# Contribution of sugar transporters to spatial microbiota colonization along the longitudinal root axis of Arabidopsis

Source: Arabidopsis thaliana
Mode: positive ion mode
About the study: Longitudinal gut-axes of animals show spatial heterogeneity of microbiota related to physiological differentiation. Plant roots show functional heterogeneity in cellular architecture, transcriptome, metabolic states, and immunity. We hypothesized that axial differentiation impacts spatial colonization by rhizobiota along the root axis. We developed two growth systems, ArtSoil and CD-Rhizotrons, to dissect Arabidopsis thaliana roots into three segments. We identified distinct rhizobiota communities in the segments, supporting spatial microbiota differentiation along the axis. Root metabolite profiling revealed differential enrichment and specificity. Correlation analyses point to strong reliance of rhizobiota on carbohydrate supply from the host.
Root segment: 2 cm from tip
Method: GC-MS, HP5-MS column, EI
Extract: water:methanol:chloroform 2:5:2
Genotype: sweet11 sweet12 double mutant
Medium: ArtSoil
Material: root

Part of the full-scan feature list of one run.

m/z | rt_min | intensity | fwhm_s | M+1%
273.1 | 14.01 | 1.1e5 | 2 | 23
347.1 | 14.01 | 2.7e4 | 2 | 31
375.1 | 14.01 | 2.5e4 | 2 | 34
363.1 | 14.01 | 2.4e4 | 2 | 29
211.0 | 14.01 | 1.4e4 | 2 | 19
465.2 | 14.01 | 1.2e4 | 2 | 42
285.2 | 14.08 | 2.1e4 | 2 | 26
258.2 | 14.08 | 1.5e4 | 2 | 22
117.0 | 14.09 | 1.9e4 | 3 | -
209.1 | 14.10 | 1.5e4 | 2 | 21
118.1 | 14.11 | 1.8e4 | 2 | -
224.2 | 14.11 | 1.5e4 | 2 | 19
73.1 | 14.28 | 1.6e5 | 2 | 10
173.0 | 14.28 | 1.1e5 | 2 | 14
157.0 | 14.28 | 8.1e4 | 2 | 16
129.0 | 14.28 | 2.6e4 | 2 | -
117.0 | 14.28 | 1.3e4 | 2 | 16
89.0 | 14.28 | 1.2e4 | 2 | 12
103.0 | 14.28 | 1.1e4 | 2 | 15
217.1 | 14.28 | 1.1e4 | 3 | -
316.1 | 14.29 | 6.9e4 | 2 | 26
245.1 | 14.29 | 4.3e4 | 2 | -
290.1 | 14.29 | 3.5e4 | 2 | 27
133.0 | 14.29 | 2.0e4 | 2 | -
246.1 | 14.29 | 1.7e4 | 2 | -
231.1 | 14.29 | 1.3e4 | 2 | 26
264.1 | 14.36 | 1.5e4 | 2 | 28
173.0 | 14.50 | 1.9e4 | 2 | 18
157.0 | 14.50 | 1.4e4 | 2 | 14
316.1 | 14.50 | 1.1e4 | 2 | 25
217.1 | 14.53 | 4.3e4 | 2 | 22
103.0 | 14.53 | 3.4e4 | 2 | 11
307.1 | 14.53 | 3.1e4 | 2 | 29
275.1 | 14.58 | 1.6e4 | 2 | 29
292.1 | 14.58 | 1.2e4 | 2 | 31
205.1 | 14.59 | 2.6e4 | 2 | 23
247.1 | 14.59 | 1.2e4 | 2 | 22
217.1 | 14.59 | 4.8e4 | 3 | 23
130.0 | 14.59 | 2.2e4 | 2 | -
133.0 | 14.59 | 1.7e4 | 2 | -
157.0 | 14.59 | 1.6e4 | 2 | -
72.1 | 14.59 | 1.6e4 | 2 | -
204.1 | 14.59 | 1.4e4 | 2 | -
117.0 | 14.59 | 1.2e4 | 2 | -
331.2 | 14.60 | 4.1e5 | 2 | 30
73.1 | 14.60 | 2.9e5 | 2 | 11
147.1 | 14.60 | 2.0e5 | 2 | 17
188.1 | 14.60 | 1.4e5 | 2 | -
431.2 | 14.60 | 1.1e5 | 1 | 40
187.1 | 14.60 | 1.1e5 | 2 | -
446.2 | 14.60 | 1.1e5 | 1 | 39
243.1 | 14.60 | 8.7e4 | 2 | 23
189.1 | 14.60 | 7.7e4 | 2 | -
100.0 | 14.60 | 7.2e4 | 2 | -
201.1 | 14.60 | 5.3e4 | 2 | -
261.1 | 14.60 | 5.0e4 | 2 | 30
316.1 | 14.60 | 4.5e4 | 2 | -
171.0 | 14.60 | 4.2e4 | 2 | -
357.1 | 14.60 | 3.8e4 | 2 | 38
146.1 | 14.60 | 3.7e4 | 2 | -
173.1 | 14.60 | 3.2e4 | 2 | -
356.2 | 14.60 | 3.0e4 | 2 | -
330.1 | 14.60 | 2.9e4 | 2 | -
131.0 | 14.60 | 2.4e4 | 2 | -
190.1 | 14.60 | 2.2e4 | 2 | -
258.1 | 14.60 | 2.1e4 | 2 | -
172.1 | 14.60 | 2.0e4 | 2 | -
317.1 | 14.60 | 1.9e4 | 2 | -
174.0 | 14.60 | 1.9e4 | 2 | -
202.1 | 14.60 | 1.6e4 | 2 | -
116.0 | 14.60 | 1.4e4 | 2 | -
99.0 | 14.60 | 1.3e4 | 2 | -
132.0 | 14.60 | 1.3e4 | 2 | -
101.0 | 14.60 | 1.3e4 | 2 | -
259.1 | 14.60 | 1.2e4 | 2 | -
307.1 | 14.61 | 2.9e4 | 2 | 29
103.1 | 14.61 | 2.6e4 | 3 | -
428.2 | 14.64 | 2.9e4 | 2 | 45
518.3 | 14.64 | 4.7e4 | 2 | 50
191.1 | 14.68 | 2.2e4 | 2 | 20
204.1 | 14.68 | 5.1e4 | 3 | -
100.0 | 14.75 | 2.2e4 | 2 | -
203.1 | 14.75 | 1.8e4 | 2 | -
319.2 | 14.75 | 1.9e6 | 2 | 30
205.1 | 14.75 | 1.2e6 | 2 | 19
73.1 | 14.75 | 8.9e5 | 2 | 9
147.1 | 14.75 | 7.3e5 | 2 | 16
160.1 | 14.75 | 6.4e5 | 2 | 17
217.1 | 14.75 | 5.2e5 | 2 | 22
103.1 | 14.75 | 2.2e5 | 2 | 11
157.0 | 14.75 | 2.0e5 | 2 | 19
129.1 | 14.75 | 1.8e5 | 2 | -
229.1 | 14.75 | 1.6e5 | 2 | 27
117.0 | 14.75 | 1.5e5 | 2 | 11
189.1 | 14.75 | 1.3e5 | 2 | -
204.1 | 14.75 | 1.2e5 | 2 | -
133.0 | 14.75 | 1.2e5 | 2 | 14
291.1 | 14.75 | 7.5e4 | 2 | 31
307.1 | 14.75 | 7.3e4 | 2 | 29
191.1 | 14.75 | 7.0e4 | 2 | 18
231.1 | 14.75 | 6.5e4 | 2 | -
305.1 | 14.75 | 6.0e4 | 2 | -
277.1 | 14.75 | 5.9e4 | 2 | 32
364.2 | 14.75 | 5.8e4 | 2 | -
89.0 | 14.75 | 4.9e4 | 2 | 11
274.1 | 14.75 | 4.7e4 | 2 | 30
262.1 | 14.75 | 4.1e4 | 2 | 26
131.0 | 14.75 | 4.1e4 | 2 | -
233.1 | 14.75 | 3.8e4 | 2 | -
130.1 | 14.75 | 3.7e4 | 2 | -
216.1 | 14.75 | 3.7e4 | 2 | -
201.1 | 14.75 | 3.6e4 | 2 | -
190.1 | 14.75 | 3.2e4 | 2 | -
163.0 | 14.75 | 2.9e4 | 2 | 18
365.2 | 14.75 | 2.7e4 | 2 | -
143.0 | 14.75 | 2.4e4 | 2 | -
234.1 | 14.75 | 2.4e4 | 2 | -
306.1 | 14.75 | 2.4e4 | 2 | -
300.1 | 14.75 | 2.3e4 | 2 | 26
232.1 | 14.75 | 2.2e4 | 2 | -
374.2 | 14.75 | 2.1e4 | 2 | 33
244.1 | 14.75 | 1.9e4 | 2 | -
177.0 | 14.75 | 1.9e4 | 2 | 20
101.0 | 14.75 | 1.8e4 | 2 | -
376.2 | 14.75 | 1.8e4 | 2 | 29
246.1 | 14.75 | 1.8e4 | 2 | -
269.1 | 14.75 | 1.7e4 | 2 | -
343.1 | 14.75 | 1.6e4 | 2 | -
114.0 | 14.75 | 1.5e4 | 2 | -
173.1 | 14.75 | 1.5e4 | 2 | -
175.0 | 14.75 | 1.5e4 | 2 | -
102.0 | 14.75 | 1.4e4 | 2 | -
145.1 | 14.75 | 1.3e4 | 2 | -
186.1 | 14.75 | 1.3e4 | 2 | -
142.0 | 14.75 | 1.2e4 | 2 | -
243.1 | 14.75 | 1.2e4 | 2 | -
366.2 | 14.75 | 1.2e4 | 2 | 32
83.0 | 14.75 | 1.2e4 | 2 | -
466.2 | 14.75 | 1.1e4 | 2 | 43
215.1 | 14.75 | 1.1e4 | 2 | -
221.1 | 14.75 | 2.9e4 | 2 | 26
210.1 | 14.75 | 1.5e4 | 2 | 18
172.1 | 14.75 | 1.3e4 | 2 | -
174.1 | 14.80 | 3.0e4 | 2 | 20
317.2 | 14.80 | 2.0e4 | 1 | 35
156.1 | 14.80 | 1.8e4 | 2 | -
147.0 | 14.90 | 1.7e5 | 2 | 17
117.0 | 14.90 | 2.7e4 | 2 | 12
319.2 | 14.91 | 3.0e5 | 2 | 29
205.1 | 14.91 | 2.1e5 | 2 | 19
73.1 | 14.91 | 1.9e5 | 2 | 9
160.1 | 14.91 | 9.3e4 | 2 | 21
217.1 | 14.91 | 8.5e4 | 2 | -
103.0 | 14.91 | 6.6e4 | 2 | 10
157.0 | 14.91 | 3.7e4 | 2 | 16
129.0 | 14.91 | 3.4e4 | 2 | -
133.0 | 14.91 | 3.2e4 | 2 | 16
229.1 | 14.91 | 2.8e4 | 2 | -
204.1 | 14.91 | 2.4e4 | 2 | -
189.0 | 14.91 | 2.3e4 | 2 | -
233.1 | 14.91 | 1.6e4 | 2 | -
307.1 | 14.91 | 1.4e4 | 2 | 31
89.1 | 14.91 | 1.3e4 | 2 | 10
277.1 | 14.91 | 1.2e4 | 2 | -
191.0 | 14.91 | 1.1e4 | 2 | 24
131.0 | 14.91 | 1.1e4 | 2 | -
218.1 | 14.95 | 4.5e4 | 2 | 21
374.1 | 15.07 | 2.6e4 | 2 | 29
73.1 | 15.33 | 3.6e4 | 2 | -
217.1 | 15.33 | 2.8e4 | 2 | 26
204.1 | 15.34 | 7.7e4 | 2 | 22
191.1 | 15.34 | 3.8e4 | 2 | 18
117.0 | 15.53 | 1.2e4 | 3 | 15
103.0 | 15.55 | 1.2e4 | 3 | 15
73.1 | 15.55 | 5.2e4 | 3 | -
292.1 | 15.55 | 4.4e4 | 2 | 29
217.1 | 15.55 | 2.9e4 | 2 | 24
319.2 | 15.55 | 2.7e4 | 2 | 31
205.1 | 15.55 | 2.5e4 | 2 | 22
305.1 | 15.55 | 1.9e4 | 2 | -
333.1 | 15.55 | 1.6e4 | 2 | 33
67.0 | 15.63 | 1.2e4 | 2 | -
117.0 | 15.63 | 4.8e5 | 2 | 10
73.1 | 15.63 | 2.6e5 | 2 | 11
132.0 | 15.63 | 2.5e5 | 2 | -
75.0 | 15.63 | 2.0e5 | 2 | 8
129.0 | 15.63 | 1.9e5 | 2 | 14
145.1 | 15.63 | 1.6e5 | 2 | 13
131.0 | 15.63 | 7.4e4 | 2 | -
328.3 | 15.63 | 5.9e4 | 2 | 27
201.1 | 15.63 | 5.6e4 | 2 | 18
133.0 | 15.63 | 5.3e4 | 2 | -
285.2 | 15.63 | 3.6e4 | 2 | 25
269.2 | 15.63 | 3.5e4 | 2 | 25
69.1 | 15.63 | 3.4e4 | 2 | -
116.0 | 15.63 | 2.5e4 | 2 | -
83.1 | 15.63 | 2.3e4 | 2 | -
95.1 | 15.63 | 2.3e4 | 2 | -
97.1 | 15.63 | 2.1e4 | 2 | -
185.1 | 15.63 | 2.0e4 | 2 | 17
